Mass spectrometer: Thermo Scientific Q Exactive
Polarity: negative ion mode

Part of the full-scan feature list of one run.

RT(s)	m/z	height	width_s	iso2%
398	126.905	7.0e5	3	-
398	141.070	4.4e5	4	-
399	140.963	4.1e5	4	-
401	103.004	4.7e5	13	-
401	141.071	4.3e5	7	-
404	115.004	2.3e6	7	1
404	114.936	5.7e5	5	-
404	165.019	3.8e5	21	-
406	316.117	1.6e6	15	-
407	242.080	6.7e5	13	-
407	141.071	3.6e5	3	-
408	140.963	4.2e5	5	-
410	141.070	4.2e5	4	-
410	174.088	3.6e5	16	-
411	131.083	4.4e5	17	-
411	140.963	4.1e5	4	-
412	141.071	3.6e5	3	-
413	114.936	7.1e5	10	-
413	140.964	3.9e5	4	-
414	141.070	4.0e5	10	-
414	140.963	3.6e5	4	-
415	251.071	1.2e6	8	5
417	141.071	3.9e5	4	-
419	134.865	2.3e6	19	-
421	140.963	4.0e5	3	-
422	214.049	1.9e6	17	-
422	105.017	4.5e5	125	-
423	131.035	3.5e5	51	-
424	140.963	3.8e5	4	-
425	188.056	2.5e6	7	1
428	141.071	3.7e5	7	-
429	401.130	8.9e5	17	3
430	239.077	5.6e5	17	-
431	117.020	5.8e6	8	1
432	73.029	7.2e5	62	-
433	179.056	8.9e5	16	-
433	140.963	3.7e5	4	-
435	147.030	7.9e5	11	-
436	161.046	3.4e5	48	-
437	141.071	3.6e5	5	-
440	140.963	3.6e5	5	-
442	221.800	4.3e5	38	-
443	140.963	3.6e5	6	-
444	223.798	5.2e5	35	-
444	148.906	4.3e5	131	-
444	212.835	4.0e5	42	-
444	214.833	3.6e5	39	-
446	103.004	7.5e5	63	-
447	127.897	1.5e6	126	-
447	116.935	4.2e5	164	-
448	123.902	9.6e6	126	79
449	168.028	5.9e5	18	-
449	146.046	1.4e7	12	1
449	102.056	1.7e6	12	-
449	128.035	1.6e6	13	-
449	114.936	9.1e5	52	-
449	147.049	7.9e5	11	-
452	98.025	4.2e6	16	-
457	140.963	3.4e5	9	-
458	306.077	7.3e6	19	4
458	328.059	7.2e5	19	5
459	133.014	2.9e7	18	1
459	115.004	1.9e6	18	-
459	141.070	3.5e5	4	-
463	141.070	3.5e5	5	-
465	132.030	1.1e6	28	-
465	140.964	3.5e5	4	-
466	141.071	3.5e5	8	-
469	140.964	3.4e5	4	-
470	114.936	7.8e5	5	-
475	114.936	7.6e5	5	-
477	160.061	4.3e5	14	-
479	114.936	7.5e5	5	-
483	140.963	3.4e5	7	-
485	146.908	9.0e5	131	-
487	114.936	7.6e5	6	-
488	182.989	6.0e5	563	-
492	221.801	3.6e5	52	-
495	140.964	3.8e5	5	-
496	114.936	8.0e5	50	-
496	171.958	7.6e5	71	-
496	223.798	4.2e5	49	-
496	173.956	3.6e5	70	-
497	141.070	3.9e5	5	-
500	140.964	3.4e5	5	-
501	140.963	3.7e5	7	-
503	132.868	1.1e6	55	-
503	134.865	5.4e5	63	-
504	96.960	5.0e6	7	-
504	141.070	3.6e5	7	-
507	215.838	3.7e5	122	-
509	140.963	3.7e5	2	-
510	147.947	1.0e6	60	-
512	149.945	5.0e5	60	-
516	121.030	2.9e6	196	-
516	217.003	2.6e6	57	-
516	130.087	2.0e6	4	-
516	116.072	1.9e6	2	-
516	134.047	9.7e5	4	-
516	129.056	8.9e5	195	-
516	382.551	7.7e5	7	-
516	346.056	4.6e5	8	-
516	141.071	3.7e5	6	-
516	74.024	3.8e5	5	-
518	606.074	3.7e5	7	-
522	333.059	4.3e5	7	-
524	662.102	9.4e5	9	5
532	160.936	5.5e5	16	-
533	99.926	8.1e5	22	-
533	158.939	8.1e5	18	-
533	143.916	6.5e5	21	-
535	129.020	4.3e5	16	-
536	173.009	1.4e6	7	1
537	565.048	6.3e5	7	5
546	275.125	5.1e5	8	-
551	147.030	6.9e5	51	-
553	126.905	6.3e5	12	-
555	426.022	5.1e5	13	-
558	125.900	1.5e6	3	-
560	125.900	1.4e6	3	-
565	125.900	1.4e6	11	-
565	126.905	6.6e5	21	-
574	134.895	4.6e5	14	-
575	158.939	1.1e6	14	67
575	116.929	2.6e6	14	-
576	194.906	4.9e5	14	-
579	371.538	7.0e5	7	-
581	126.905	6.9e5	64	-
582	579.027	1.3e6	5	4
582	289.010	5.5e5	6	-
582	111.009	4.9e5	46	-
582	88.988	4.6e5	83	-
582	191.020	5.9e6	48	-
586	116.072	9.5e5	4	-
589	178.973	5.4e5	99	-
590	96.970	1.1e7	58	-
590	78.959	3.3e6	58	-
590	194.946	4.8e5	39	-
592	505.988	1.2e6	20	-
609	116.072	8.5e5	4	-
618	242.080	3.5e6	29	-
618	168.043	2.1e6	29	1
622	131.083	9.9e5	43	-
626	173.104	3.5e5	35	-
635	611.145	7.7e5	13	8
635	305.069	4.7e5	10	-
637	125.900	1.0e6	9	-
682	145.098	2.4e6	38	-
684	146.966	4.4e5	136	-
748	119.035	4.0e6	2	1
748	75.009	1.7e6	2	-
748	103.040	4.7e5	2	-
748	98.025	4.1e5	2	-
759	116.072	4.1e5	32	-
773	147.030	7.1e5	19	-
773	103.004	3.6e5	23	-
776	88.988	4.6e5	15	-
779	96.960	6.2e5	11	-
783	116.929	7.8e5	17	-
783	191.020	2.1e6	23	-
784	194.906	4.4e5	14	-
794	119.035	4.8e6	3	80
794	120.035	4.7e5	3	-
808	119.035	3.9e6	3	93
925	121.031	4.0e6	3	-
925	130.061	3.7e5	4	-
926	130.087	2.0e6	13	-
926	116.072	1.3e6	6	-
933	147.030	8.1e5	19	-
933	116.929	9.5e5	12	-
933	133.014	5.4e5	15	-
933	125.900	4.7e5	301	-
934	191.020	8.2e6	10	1
934	111.009	6.1e5	12	-
934	88.988	5.0e5	12	-
935	196.895	5.1e5	5	-
935	96.970	1.7e7	14	1
935	119.035	8.3e6	2	1
935	78.959	4.2e6	14	-
935	89.024	2.1e6	3	-
935	75.008	1.9e6	2	-
935	103.040	6.9e5	2	-
935	111.020	5.0e5	2	-
935	98.025	4.5e5	2	-
936	194.946	9.0e5	9	-
936	176.936	4.1e5	8	-
938	134.047	2.5e6	7	-
938	130.061	4.2e5	2	-
941	174.947	6.2e5	133	-
946	119.035	4.7e6	5	1
946	130.061	3.6e5	2	-
949	119.035	4.5e6	2	-
967	119.035	5.6e6	2	108
967	120.035	9.3e5	2	10
967	111.020	3.4e5	2	-
981	121.031	9.0e6	2	1
981	119.035	6.1e6	2	1
981	120.035	1.7e6	2	9
981	134.047	1.5e6	3	-
981	130.087	9.1e5	3	-
981	116.072	4.3e5	4	-
990	119.035	4.5e6	2	95
1001	121.031	1.9e6	6	-
1007	121.031	3.9e6	2	-
1013	119.035	6.9e6	2	83
1013	111.020	3.5e5	2	-
1020	121.031	5.7e6	2	1
1020	119.035	5.1e6	2	-
1020	120.035	9.1e5	2	-
1020	111.020	3.7e5	2	-
1030	121.030	2.3e6	45	-
1034	121.030	3.9e6	4	-
1045	194.906	2.0e6	72	-
1054	130.087	6.3e5	4	-
1060	235.954	9.4e5	66	-
1061	126.905	1.4e6	151	-
1061	119.035	5.4e6	2	102
1061	134.047	1.6e6	6	-
1061	120.035	7.1e5	2	-
1061	111.020	3.9e5	2	-
1076	155.002	9.2e6	205	1
1076	156.001	4.8e5	201	-
1076	94.981	5.7e6	156	-
1076	172.958	1.1e6	97	-
1080	121.031	3.2e6	3	-
1108	86.000	3.5e5	52	-
